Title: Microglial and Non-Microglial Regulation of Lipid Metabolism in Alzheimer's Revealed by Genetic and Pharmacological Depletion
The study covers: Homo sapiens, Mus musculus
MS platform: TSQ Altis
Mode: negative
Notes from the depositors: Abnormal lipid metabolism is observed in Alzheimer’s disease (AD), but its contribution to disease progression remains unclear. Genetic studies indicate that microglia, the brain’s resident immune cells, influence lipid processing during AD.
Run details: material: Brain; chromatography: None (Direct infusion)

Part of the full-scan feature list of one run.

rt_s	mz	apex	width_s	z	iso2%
10	711.4	5.6e4	9	-	-
10	712.9	3.6e4	6	1	-
10	685.0	3.2e4	9	-	-
10	740.9	3.2e4	8	-	-
10	932.3	3.2e4	10	-	-
10	907.6	3.1e4	6	-	-
10	745.1	2.8e4	10	-	-
10	718.0	2.5e4	6	-	-
11	796.1	4.1e4	11	-	-
11	641.4	3.5e4	6	-	-
11	603.3	3.5e4	9	-	-
11	977.2	2.5e4	10	-	-
12	694.2	4.2e4	6	-	-
12	605.4	3.9e4	6	-	-
12	643.4	3.3e4	4	-	-
12	683.9	2.7e4	9	-	-
12	782.1	2.2e4	6	-	-
13	676.5	3.2e4	9	-	-
14	793.1	5.6e4	3	-	-
14	740.4	5.0e4	2	-	-
14	908.1	4.3e4	6	-	-
14	840.3	3.9e4	5	-	-
14	610.0	3.8e4	2	-	-
14	971.1	3.6e4	4	-	-
14	823.2	2.9e4	5	-	-
14	733.4	2.8e4	9	-	-
14	966.7	5.5e4	7	1	-
14	695.0	4.2e4	13	1	-
14	802.2	4.0e4	6	-	-
15	909.7	7.9e4	9	1	-
15	892.2	5.7e4	7	-	-
15	999.0	5.7e4	3	-	-
15	928.5	5.6e4	7	-	-
15	948.8	5.1e4	4	-	-
15	968.4	4.6e4	5	-	-
15	985.3	4.2e4	14	-	-
15	992.7	4.2e4	14	-	-
15	901.8	4.2e4	18	-	-
15	962.9	3.4e4	6	-	-
15	997.0	2.7e4	6	-	-
16	730.9	1.0e5	3	-	-
16	883.5	9.2e4	12	-	-
16	623.2	9.0e4	6	-	-
16	612.8	7.4e4	9	-	-
16	908.6	7.2e4	4	-	-
16	721.5	7.2e4	7	-	-
16	692.2	7.0e4	6	-	-
16	904.6	6.1e4	24	-	-
16	608.0	5.9e4	18	-	-
16	613.7	5.6e4	14	-	-
16	920.5	5.6e4	21	-	-
16	875.4	5.4e4	10	-	-
16	871.5	5.3e4	10	-	-
16	872.1	5.3e4	6	-	-
16	992.1	4.5e4	3	-	-
16	960.9	4.3e4	9	-	-
16	978.2	4.2e4	9	1	-
16	979.6	3.5e4	8	-	-
17	778.5	3.4e5	38	-	-
17	742.5	2.6e5	32	-	-
17	769.5	1.6e5	29	-	-
17	609.0	1.1e5	6	-	-
17	718.5	1.0e5	18	-	-
17	658.7	8.8e4	15	-	-
17	720.8	6.9e4	10	-	-
17	843.3	6.8e4	5	-	-
17	899.5	6.6e4	4	-	-
17	975.8	6.5e4	6	1	-
17	630.6	6.5e4	9	-	-
17	907.5	6.5e4	10	-	-
17	932.3	6.2e4	11	-	-
17	737.6	5.9e4	7	-	-
17	637.4	5.5e4	9	-	-
17	649.4	5.4e4	10	-	-
17	986.7	5.4e4	14	-	-
17	667.0	5.3e4	18	-	-
17	952.6	5.1e4	14	1	-
17	862.0	5.0e4	8	-	-
17	630.0	4.7e4	5	-	-
17	889.9	4.6e4	8	-	-
17	616.5	4.6e4	5	-	-
17	691.7	4.5e4	10	-	-
17	946.4	4.5e4	9	-	-
17	980.4	4.3e4	14	-	-
17	829.6	4.3e4	14	-	-
17	955.4	2.8e4	8	-	-
18	796.6	3.0e5	18	-	-
18	754.9	1.3e5	6	1	-
18	798.6	1.1e5	9	-	-
18	786.7	9.1e4	7	-	-
18	714.4	8.5e4	19	-	-
18	758.1	8.3e4	4	-	-
18	670.4	8.1e4	11	-	-
18	850.3	7.9e4	6	-	-
18	643.0	7.5e4	20	-	-
18	858.8	7.2e4	6	-	-
18	961.6	6.8e4	6	-	-
18	926.9	6.2e4	16	-	-
18	989.5	6.0e4	18	1	-
18	933.7	5.4e4	8	-	-
18	931.1	5.2e4	12	-	-
18	996.6	5.1e4	8	-	-
18	803.3	5.1e4	6	-	-
18	626.0	5.0e4	13	-	-
18	851.8	4.9e4	6	-	-
18	632.1	4.8e4	5	-	-
18	601.1	4.7e4	11	-	-
18	993.8	4.6e4	14	-	-
18	734.8	4.4e4	5	-	-
18	936.3	3.7e4	12	-	-
18	958.3	3.7e4	17	-	-
18	939.6	3.6e4	8	-	-
18	941.8	3.6e4	10	-	-
18	944.0	3.0e4	9	-	-
18	944.9	3.0e4	4	-	-
18	896.9	3.0e4	6	-	-
18	822.5	1.6e5	13	-	-
18	660.7	1.1e5	18	1	-
18	924.7	8.8e4	6	-	-
18	865.5	8.6e4	6	-	-
18	892.8	6.8e4	4	-	-
18	602.3	6.2e4	12	-	-
18	881.5	6.0e4	6	-	-
18	634.3	6.0e4	10	-	-
18	629.5	5.7e4	13	-	-
18	605.9	5.5e4	9	-	-
18	930.5	5.1e4	26	-	-
18	638.1	5.1e4	6	-	-
18	648.3	4.8e4	12	-	-
18	973.5	4.8e4	8	1	-
18	976.1	4.6e4	6	-	-
18	972.7	4.2e4	14	-	-
18	955.9	2.9e4	22	-	-
19	783.6	1.2e5	20	-	-
19	676.1	1.1e5	5	-	-
19	848.5	1.0e5	10	1	-
19	658.2	8.9e4	10	-	-
19	715.4	7.9e4	14	-	-
19	706.5	7.7e4	13	-	-
19	646.9	7.3e4	15	-	-
19	703.4	7.3e4	41	-	-
19	927.4	7.1e4	11	-	-
19	859.4	6.3e4	18	-	-
19	910.4	6.1e4	16	-	-
19	827.2	5.7e4	10	-	-
19	877.4	5.7e4	27	-	-
19	940.3	5.3e4	11	-	-
19	642.3	5.3e4	7	-	-
19	937.0	5.0e4	18	-	-
19	814.9	3.4e4	6	-	-
19	879.8	3.4e4	6	-	-
20	725.4	1.1e5	12	-	-
20	675.1	1.0e5	20	-	-
20	811.6	9.7e4	10	1	-
20	882.6	9.1e4	9	-	-
20	645.2	8.2e4	8	-	-
20	798.1	7.5e4	10	-	-
20	671.9	7.5e4	5	1	-
20	896.4	7.0e4	12	-	-
20	603.2	7.0e4	12	-	-
20	872.6	6.3e4	16	-	-
20	622.3	6.2e4	9	-	-
20	650.4	6.1e4	7	-	-
20	614.5	5.9e4	9	-	-
20	982.6	5.5e4	7	-	-
20	898.5	5.2e4	17	-	-
20	636.6	5.2e4	13	-	-
20	949.4	5.0e4	8	-	-
20	916.7	5.0e4	13	-	-
20	987.8	5.0e4	8	-	-
20	978.6	4.9e4	12	1	-
20	922.0	4.7e4	10	-	-
20	854.2	4.3e4	10	-	-
20	945.5	4.3e4	6	-	-
20	938.4	3.9e4	14	-	-
21	753.5	2.0e5	8	-	-
21	716.5	1.8e5	24	-	-
21	760.9	1.3e5	7	-	-
21	758.6	1.1e5	20	-	-
21	801.4	7.8e4	17	-	-
21	653.9	7.5e4	7	-	-
21	680.7	6.0e4	5	-	-
21	623.9	6.0e4	3	-	-
21	695.5	6.0e4	6	-	-
21	680.0	5.4e4	6	-	-
21	972.1	4.2e4	12	-	-
21	734.4	4.1e4	3	-	-
21	973.8	2.9e4	10	-	-
21	967.2	2.6e4	6	-	-
22	760.4	1.1e5	14	-	-
22	757.5	9.4e4	30	-	-
22	817.5	9.2e4	10	-	-
22	804.2	7.7e4	10	-	-
22	799.5	7.5e4	23	-	-
22	863.1	7.2e4	9	-	-
22	850.7	6.9e4	5	-	-
22	733.0	6.8e4	10	-	-
22	645.6	4.9e4	11	-	-
22	828.7	4.6e4	10	-	-
22	990.8	4.6e4	17	-	-
